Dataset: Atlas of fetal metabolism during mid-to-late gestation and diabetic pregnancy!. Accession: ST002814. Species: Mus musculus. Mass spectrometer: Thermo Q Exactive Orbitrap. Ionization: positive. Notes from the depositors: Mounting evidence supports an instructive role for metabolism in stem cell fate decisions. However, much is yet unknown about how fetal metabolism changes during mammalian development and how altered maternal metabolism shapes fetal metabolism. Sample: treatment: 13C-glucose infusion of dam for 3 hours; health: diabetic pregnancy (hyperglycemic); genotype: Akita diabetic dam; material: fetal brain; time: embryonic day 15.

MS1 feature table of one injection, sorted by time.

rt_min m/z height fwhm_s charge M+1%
0.24 339.620 5.5e3 65 - -
0.36 478.027 4.3e3 48 - -
0.36 222.112 3.9e3 24 - -
0.47 155.117 4.8e3 51 - -
0.59 215.138 4.2e3 62 - -
0.64 212.063 3.6e4 24 - -
0.64 162.112 5.3e3 62 - -
0.64 460.033 4.7e3 24 - -
0.64 218.110 4.0e3 44 - -
0.70 185.128 5.0e3 24 - -
0.70 164.091 4.7e3 45 - -
0.70 210.196 4.3e3 38 - -
0.70 254.149 4.2e3 34 - -
0.70 177.148 4.0e3 58 - -
0.70 290.033 4.0e3 38 - -
0.70 198.149 3.6e3 21 - -
0.76 452.393 4.8e3 48 - -
0.76 205.118 4.7e3 48 - -
0.76 135.117 4.3e3 48 - -
0.76 204.086 3.9e3 38 - -
0.76 241.144 3.9e3 55 - -
0.76 344.891 3.9e3 34 - -
0.81 433.041 4.8e3 65 - -
0.81 380.336 4.7e3 38 - -
0.81 196.117 4.2e3 55 - -
0.81 280.154 4.0e3 17 - -
0.81 645.124 3.9e3 65 - -
0.81 247.226 3.9e3 31 - -
0.81 251.127 3.8e3 31 - -
0.81 167.081 3.5e3 31 - -
0.87 212.074 1.4e4 48 - -
0.87 104.074 5.0e3 62 - -
0.87 299.257 4.9e3 41 - -
0.87 224.091 4.4e3 55 - -
0.87 73.065 4.1e3 31 - -
0.87 245.210 3.9e3 34 - -
0.87 223.169 3.9e3 41 - -
0.93 212.015 3.8e4 24 - -
0.93 244.226 4.2e3 24 - -
0.98 212.176 5.8e4 51 1 6
0.98 161.117 4.6e3 38 - -
0.98 317.153 4.2e3 38 - -
0.98 627.113 3.6e3 58 - -
1.04 278.211 4.5e3 14 - -
1.04 274.056 4.3e3 20 - -
1.04 143.070 4.2e3 58 - -
1.04 228.006 4.1e3 41 - -
1.04 388.341 3.8e3 31 - -
1.04 179.106 3.6e3 20 - -
1.10 212.063 5.1e4 17 - -
1.10 212.055 1.3e4 65 - -
1.10 212.120 8.6e3 20 - -
1.10 173.128 6.4e3 48 - -
1.10 335.157 5.6e3 62 - -
1.10 164.136 4.3e3 27 - -
1.15 370.185 4.5e3 17 - -
1.15 257.099 4.4e3 51 - -
1.15 315.149 4.4e3 48 - -
1.15 207.133 4.4e3 27 - -
1.15 201.148 3.5e3 20 - -
1.21 175.107 4.6e3 27 - -
1.27 315.157 1.2e5 61 1 9
1.32 382.199 4.0e4 44 - -
1.42 876.558 1.8e5 24 - -
1.42 752.556 1.6e5 32 - -
1.42 400.243 1.3e5 62 - -
1.47 85.396 1.9e5 20 - -
1.47 256.850 1.8e5 29 - -
1.47 376.341 1.8e5 29 - -
1.47 86.727 1.7e5 23 - -
1.47 81.282 1.4e5 18 - -
1.47 557.503 1.3e5 18 - -
1.47 89.953 1.2e5 18 - -
1.52 488.357 2.2e5 23 - -
1.52 526.430 2.2e5 21 - -
1.52 744.553 2.1e5 26 - -
1.52 304.248 2.1e5 29 - -
1.52 532.384 2.1e5 23 - -
1.52 540.446 1.7e5 14 - -
1.52 370.277 1.7e5 11 - -
1.52 570.456 1.7e5 17 - -
1.52 87.399 1.7e5 21 - -
1.52 744.587 1.6e5 29 - -
1.52 716.520 1.6e5 14 - -
1.52 81.618 1.5e5 29 - -
1.52 700.490 1.5e5 20 - -
1.52 496.420 1.5e5 15 - -
1.52 89.729 1.1e5 14 - -
1.52 78.391 1.0e5 20 - -
1.52 90.066 1.0e5 14 - -
1.52 84.732 8.2e4 18 - -
1.57 364.341 1.9e5 26 - -
1.57 271.226 1.8e5 18 - -
1.57 589.565 1.8e5 20 - -
1.57 78.615 1.5e5 15 - -
1.57 308.294 1.2e5 18 - -
1.57 141.137 1.2e5 23 - -
1.57 399.250 1.0e5 18 - -
1.62 341.315 2.0e5 32 - -
1.62 283.405 2.0e5 36 - -
1.62 212.200 1.9e5 29 - -
1.62 135.080 1.8e5 29 - -
1.62 296.294 1.8e5 23 - -
1.62 336.310 1.7e5 18 - -
1.62 210.185 1.5e5 26 - -
1.62 345.274 1.4e5 18 - -
1.62 314.146 1.2e5 29 - -
1.62 568.339 1.2e5 27 - -
1.62 292.284 1.2e5 23 - -
1.67 316.211 2.1e5 18 - -
1.67 563.465 2.0e5 18 - -
1.67 564.911 2.0e5 23 - -
1.67 579.545 1.8e5 15 - -
1.67 424.362 1.7e5 18 - -
1.67 70.065 1.7e5 23 - -
1.67 452.394 1.7e5 29 - -
1.67 300.289 1.6e5 32 - -
1.67 70.820 1.5e5 29 - -
1.67 149.023 1.5e5 38 - -
1.67 483.488 1.4e5 15 - -
1.72 280.320 2.1e5 39 - -
1.72 226.216 1.9e5 21 - -
1.72 272.185 1.8e5 12 - -
1.72 401.159 1.7e5 18 - -
1.72 480.308 1.7e5 18 - -
1.72 507.488 1.3e5 18 - -
1.72 256.249 1.2e5 17 - -
1.72 270.279 1.2e5 30 - -
1.72 224.185 1.1e5 21 - -
1.72 135.117 1.0e5 21 - -
1.72 81.069 1.0e5 23 - -
1.76 309.226 1.8e5 17 - -
1.76 207.159 1.8e5 14 - -
1.76 228.195 1.5e5 33 - -
1.76 200.164 1.4e5 18 - -
1.76 262.164 9.3e4 27 - -
1.81 109.101 2.0e5 35 - -
1.81 172.169 2.0e5 21 - -
1.81 210.148 1.9e5 30 - -
1.81 225.148 1.8e5 17 - -
1.81 398.326 1.7e5 14 - -
1.81 332.148 1.3e5 18 - -
1.81 203.139 1.2e5 18 - -
1.81 125.096 1.2e5 27 - -
1.81 171.101 1.1e5 33 - -
1.81 107.070 9.1e4 27 - -
1.86 388.253 2.1e5 15 - -
1.86 432.279 1.7e5 15 - -
1.86 272.258 1.7e5 21 - -
1.86 266.205 1.6e5 12 - -
1.86 180.102 1.2e5 15 - -
1.91 188.164 2.0e5 9 - -
1.91 343.294 1.8e5 15 - -
1.91 164.074 1.1e5 12 - -
1.96 221.169 1.9e5 15 - -
1.96 290.195 1.8e5 9 - -
1.96 400.243 1.5e5 164 - -
1.96 176.128 1.4e5 12 - -
1.96 198.149 1.4e5 27 - -
1.96 256.165 1.4e5 161 - -
1.96 246.242 1.3e5 16 - -
1.96 192.139 1.2e5 25 - -
1.96 239.175 1.2e5 19 - -
2.01 216.159 2.1e5 9 - -
2.01 158.117 1.7e5 18 - -
2.01 220.154 1.7e5 9 - -
2.01 196.096 1.7e5 9 - -
2.01 218.138 1.5e5 24 - -
2.01 186.112 1.5e5 24 - -
2.01 121.101 1.5e5 24 - -
2.01 228.159 1.3e5 15 - -
2.01 217.107 1.2e5 18 - -
2.01 117.091 8.9e4 16 - -
2.01 257.149 6.9e4 47 - -
2.01 213.159 6.7e4 16 - -
2.06 137.081 1.2e5 25 - -
2.06 433.330 7.4e4 91 - -
2.11 260.185 2.0e5 28 - -
2.11 194.117 1.7e5 66 - -
2.11 383.326 1.4e5 30 - -
2.11 125.071 1.1e5 31 - -
2.11 206.084 6.1e4 31 - -
2.11 212.062 6.0e4 16 - -
2.11 585.532 5.9e4 19 - -
2.11 330.169 4.0e4 121 - -
2.11 320.234 3.9e4 19 - -
2.17 462.297 9.5e4 12 - -
2.17 146.117 8.7e4 25 - -
2.17 381.297 6.2e4 22 - -
2.17 101.071 4.6e4 35 - -
2.22 173.128 1.6e5 28 - -
2.22 151.096 1.4e5 28 - -
2.22 174.022 1.1e5 35 - -
2.22 130.086 9.6e4 35 - -
2.22 168.123 9.1e4 32 - -
2.22 212.105 5.8e4 19 - -
2.22 156.102 5.4e4 79 - -
2.22 235.080 5.4e4 158 - -
2.22 155.081 5.4e4 44 - -
2.22 327.007 4.0e4 22 - -
2.27 100.076 8.5e4 25 - -
2.27 304.211 7.9e4 54 - -
2.27 212.083 7.8e4 16 - -
2.27 212.179 4.8e4 32 - -
2.32 234.133 1.1e5 63 - -
2.32 579.368 7.1e4 22 - -
2.32 209.068 4.5e4 67 - -
2.32 297.144 3.3e4 57 - -
2.32 258.169 3.2e4 54 - -
2.32 354.284 2.7e4 102 - -
2.32 198.112 2.5e4 57 - -
2.37 192.089 8.3e4 16 - -
2.37 136.061 7.5e4 48 - -
2.37 509.183 6.8e4 35 - -
2.37 120.056 4.0e4 19 - -
2.37 223.117 3.4e4 38 - -
2.37 429.314 3.0e4 29 - -
2.37 177.112 2.2e4 146 - -
2.37 206.048 2.2e4 89 - -
2.42 176.037 5.5e4 51 - -
2.42 344.181 2.2e4 22 - -
2.48 86.060 8.6e4 137 - -
2.48 247.173 5.2e4 48 - -
2.48 476.166 3.9e4 29 - -
2.48 332.330 2.3e4 29 - -
2.53 146.980 1.8e5 35 - -
2.53 404.326 1.1e5 16 1 24
2.53 127.050 8.3e4 32 - -
2.53 243.097 6.8e4 32 - -
2.53 150.058 5.2e4 44 - -
2.53 161.092 5.0e4 42 - -
2.53 265.079 3.0e4 32 - -
2.53 609.344 2.6e4 16 - -
2.53 205.126 1.8e4 32 - -
2.53 231.143 1.7e4 143 - -
2.59 160.097 1.4e5 63 - -
2.59 154.050 9.3e4 35 - -
2.59 262.023 7.0e4 42 - -
2.59 124.052 6.0e4 22 - -
2.59 136.039 3.5e4 22 - -
2.59 177.066 3.2e4 26 - -
2.59 175.047 3.2e4 29 - -
2.59 201.112 2.3e4 57 - -
2.64 123.020 9.3e4 19 - -
2.64 213.094 5.2e4 73 - -
2.64 102.055 4.2e4 45 - -
2.64 203.183 3.2e4 57 - -
2.64 256.058 3.1e4 83 - -
2.64 124.097 2.8e4 67 - -
2.64 434.335 2.6e4 51 - -
2.64 153.015 2.5e4 26 - -
2.64 153.072 1.6e4 13 - -
2.69 120.066 8.0e4 114 - -
2.69 170.092 5.1e4 35 - -
2.69 146.072 2.0e4 38 - -
2.69 219.080 1.7e4 38 - -
2.69 193.108 1.2e4 16 - -
2.75 147.076 6.3e4 32 - -
2.75 380.086 4.6e4 51 - -
2.75 271.074 2.3e4 35 - -
2.75 212.076 1.9e4 19 - -
2.75 212.033 1.8e4 44 - -
2.75 153.059 1.6e4 13 - -
2.75 144.927 1.6e4 22 - -
2.80 212.065 2.9e4 13 - -
2.80 212.136 2.2e4 32 - -
2.80 153.116 1.8e4 16 - -
2.80 153.086 1.7e4 13 - -
2.80 269.160 1.4e4 38 - -
2.85 139.050 8.3e4 44 - -
2.85 154.990 4.0e4 16 - -
2.85 304.299 3.8e4 48 - -
2.85 115.050 2.2e4 25 - -
2.85 487.296 1.3e4 22 - -
2.91 189.123 4.4e4 54 - -
2.91 204.032 1.8e4 19 - -
2.96 169.061 6.5e4 48 - -
2.96 150.055 6.0e4 32 - -
2.96 219.134 3.9e4 41 - -
2.96 164.037 3.8e4 41 - -
2.96 279.133 2.2e4 51 - -
2.96 118.123 1.7e4 29 - -
2.96 415.210 1.5e4 16 - -
2.96 186.124 1.4e4 86 - -
2.96 238.180 1.2e4 29 - -
3.01 286.103 1.1e5 35 1 13
3.01 240.101 9.4e4 38 1 26
3.01 212.060 8.0e4 22 - -
3.01 282.228 6.9e4 38 - -
3.01 148.133 5.7e4 41 - -
3.01 236.167 3.5e4 44 - -
3.01 154.061 3.4e4 41 - -
3.01 377.145 2.9e4 44 - -
3.01 170.081 2.6e4 57 - -
3.01 212.072 2.3e4 89 - -
3.01 462.150 2.3e4 28 - -
3.01 305.085 1.7e4 38 - -
3.01 160.060 1.4e4 35 - -
3.01 143.154 1.3e4 29 - -
3.07 309.325 5.7e4 60 - -
3.07 254.101 3.2e4 41 - -
3.07 188.092 2.8e4 134 - -
3.07 168.102 2.8e4 38 - -
3.07 229.081 2.5e4 31 - -
3.07 223.107 2.3e4 35 - -
3.07 434.038 2.2e4 92 - -
3.07 117.055 1.6e4 25 - -
3.07 280.162 1.6e4 44 - -
3.07 194.138 1.3e4 35 - -
3.07 225.090 1.3e4 25 - -
3.07 283.265 1.2e4 29 - -
3.12 206.081 9.6e4 38 - -
3.12 232.191 2.0e4 48 - -
3.12 230.084 1.8e4 25 - -
3.12 260.160 1.8e4 51 - -
3.12 113.071 1.8e4 22 - -
3.12 164.092 1.7e4 35 - -
3.12 316.150 1.5e4 51 - -
3.12 147.101 1.5e4 114 - -
3.12 279.251 1.3e4 13 - -
3.12 232.166 1.3e4 28 - -
3.12 325.143 1.3e4 83 - -
3.12 438.378 1.2e4 32 - -
3.12 81.045 1.2e4 38 - -
3.17 283.103 1.9e5 35 1 14
3.17 151.061 1.2e5 41 - -
3.17 220.085 9.7e4 22 - -
3.17 220.128 8.7e4 44 - -
3.17 453.187 7.4e4 41 1 22
3.17 178.053 6.6e4 57 - -
3.17 224.091 3.2e4 51 - -
3.17 220.073 3.0e4 19 - -
3.17 130.050 1.7e4 45 - -
3.17 180.087 1.7e4 44 - -
3.17 231.116 1.2e4 32 - -
3.17 110.071 1.2e4 28 - -
3.22 258.073 1.5e5 41 - -
3.22 220.109 1.3e5 44 - -
3.22 312.129 9.8e4 41 1 13
3.22 189.113 3.5e4 218 - -
3.22 220.093 3.2e4 41 - -
3.22 220.138 2.8e4 38 - -
3.22 220.135 2.3e4 44 - -
3.22 480.230 1.9e4 32 - -
3.22 311.126 1.9e4 47 - -
3.22 178.035 1.5e4 105 - -
3.22 241.093 1.4e4 19 - -
3.22 264.159 1.1e4 35 - -
3.28 222.121 1.6e5 47 1 11
3.28 246.114 1.3e5 47 - -
3.28 276.180 1.3e5 83 1 17
3.28 165.086 6.5e4 41 - -
3.28 221.115 6.3e4 47 - -
3.28 217.082 5.6e4 54 1 23
3.28 217.118 4.9e4 57 - -
3.28 281.294 4.8e4 54 - -
3.28 264.081 3.4e4 35 - -
3.28 219.018 2.4e4 44 - -
3.28 427.154 2.1e4 38 - -
3.28 265.175 2.0e4 47 - -
3.28 274.164 1.5e4 54 - -
3.28 260.071 1.3e4 25 - -
3.28 396.915 1.3e4 51 - -
3.28 145.097 1.3e4 25 - -
3.33 220.151 1.3e5 35 1 10
3.33 220.203 1.3e5 47 - -
3.33 461.209 1.2e5 38 1 25
3.33 150.112 7.3e4 44 - -
3.33 113.035 6.3e4 32 - -
3.33 212.178 6.2e4 16 - -
3.33 245.118 3.0e4 51 - -
3.33 220.100 2.6e4 47 - -
3.33 134.071 1.9e4 19 - -
3.33 391.960 1.8e4 60 - -
3.33 242.139 1.6e4 38 - -
3.33 405.198 1.5e4 22 - -
3.33 104.082 1.2e4 61 - -
3.33 187.096 1.1e4 54 - -
3.33 191.048 1.1e4 19 - -
3.33 217.180 1.1e4 35 - -
3.38 220.129 1.1e5 29 - -
3.38 390.222 3.8e4 47 - -
3.38 346.073 3.0e4 44 - -
3.38 479.191 3.0e4 44 - -
3.38 98.023 2.9e4 44 - -
3.38 134.060 2.0e4 19 - -
3.38 231.251 1.8e4 25 - -
3.43 220.030 1.2e5 41 - -
3.43 220.132 4.5e4 51 - -
3.43 332.185 2.0e4 130 - -
3.43 305.124 1.7e4 38 - -
3.43 269.100 1.4e4 28 - -
3.43 88.022 1.3e4 22 - -
3.43 239.064 1.1e4 22 - -
3.48 324.091 9.4e4 51 - -
3.48 182.056 6.8e4 41 - -
3.48 220.162 3.6e4 47 - -
3.48 220.074 3.2e4 22 - -
3.48 257.112 2.9e4 41 - -
3.48 235.117 2.8e4 115 - -
